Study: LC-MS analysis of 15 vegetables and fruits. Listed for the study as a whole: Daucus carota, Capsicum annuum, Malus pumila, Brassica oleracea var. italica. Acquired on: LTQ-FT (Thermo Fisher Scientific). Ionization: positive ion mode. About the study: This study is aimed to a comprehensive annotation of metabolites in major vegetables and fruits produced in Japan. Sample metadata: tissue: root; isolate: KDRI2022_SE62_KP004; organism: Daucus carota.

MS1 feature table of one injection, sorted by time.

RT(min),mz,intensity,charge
61.90,615.189,5.3e3,-
61.90,171.076,4.7e3,-
61.90,395.221,3.4e3,-
61.97,380.188,9.6e3,-
62.05,246.152,8.4e3,-
62.12,670.712,5.5e3,-
62.12,266.232,4.9e3,-
62.19,921.249,9.2e3,-
62.25,922.287,1.1e4,-
62.25,964.824,1.0e4,-
62.25,313.236,5.5e3,-
62.31,199.988,2.8e3,-
62.37,505.170,2.0e4,-
62.37,290.269,1.3e4,-
62.37,390.264,3.4e3,-
62.49,613.751,9.9e3,-
62.49,246.134,4.2e3,-
62.62,614.738,1.5e4,-
62.62,253.085,3.3e3,-
62.62,381.079,2.3e3,-
62.72,967.409,8.4e3,-
62.72,717.294,6.0e3,-
62.72,265.118,3.9e3,-
62.72,383.258,3.6e3,-
62.72,411.198,3.0e3,-
62.79,244.190,3.8e4,1
62.79,750.202,1.6e4,-
62.79,226.180,1.6e4,-
62.79,847.065,7.3e3,-
62.79,670.712,6.3e3,-
62.86,339.122,8.1e3,-
62.86,229.162,4.2e3,-
62.93,839.160,5.6e3,-
62.93,1124.117,5.3e3,-
62.93,145.049,3.4e3,-
63.00,519.161,3.2e4,1
63.00,514.206,1.2e4,-
63.00,615.189,1.0e4,-
63.00,535.136,9.5e3,-
63.00,325.257,3.1e3,-
63.06,612.645,1.3e4,-
63.17,239.211,3.8e3,-
63.36,395.224,3.8e3,-
63.43,396.183,3.0e4,1
63.49,390.267,3.9e3,-
63.49,250.209,3.9e3,-
63.70,566.252,6.0e4,1
63.70,412.216,7.4e3,-
63.77,195.087,3.0e3,-
63.84,209.081,1.7e4,-
63.84,736.499,6.1e3,-
63.84,670.709,5.4e3,-
63.84,397.231,5.1e3,-
63.84,199.188,2.6e3,-
63.98,397.221,5.4e3,-
64.04,747.086,1.2e4,-
64.11,751.767,6.3e3,-
64.11,839.167,4.4e3,-
64.11,199.988,3.7e3,-
64.11,311.221,2.3e3,-
64.17,316.284,4.0e4,-
64.24,962.237,9.1e3,-
64.24,967.416,8.2e3,-
64.24,325.258,3.7e3,-
64.31,598.280,2.7e4,-
64.31,743.201,7.3e3,-
64.31,342.172,6.4e3,-
64.31,749.427,5.0e3,-
64.44,392.281,5.4e3,-
64.44,376.231,2.3e3,-
64.56,339.235,3.7e3,-
64.56,297.241,2.9e3,-
64.64,921.259,9.3e3,-
64.64,624.256,6.9e3,-
64.70,1124.109,6.7e3,-
64.70,889.230,6.3e3,-
64.70,562.953,5.9e3,-
64.76,363.293,3.6e3,-
64.83,747.084,1.4e4,-
64.83,395.219,4.1e3,-
64.89,390.270,3.5e3,-
64.96,380.188,2.0e4,-
64.96,959.663,7.1e3,-
64.96,380.947,6.8e3,-
64.96,751.773,6.1e3,-
64.96,265.117,4.2e3,-
65.03,750.203,1.5e4,-
65.03,670.699,5.7e3,-
65.07,501.144,5.6e4,-
65.07,974.531,4.2e4,1
65.07,461.159,2.5e4,1
65.07,236.091,4.3e3,-
65.12,634.227,1.0e4,-
65.12,371.223,4.9e3,-
65.20,357.245,1.1e4,-
65.20,889.246,7.3e3,-
65.20,613.681,6.1e3,-
65.20,378.246,3.1e3,-
65.28,847.071,6.4e3,-
65.28,333.300,3.8e3,-
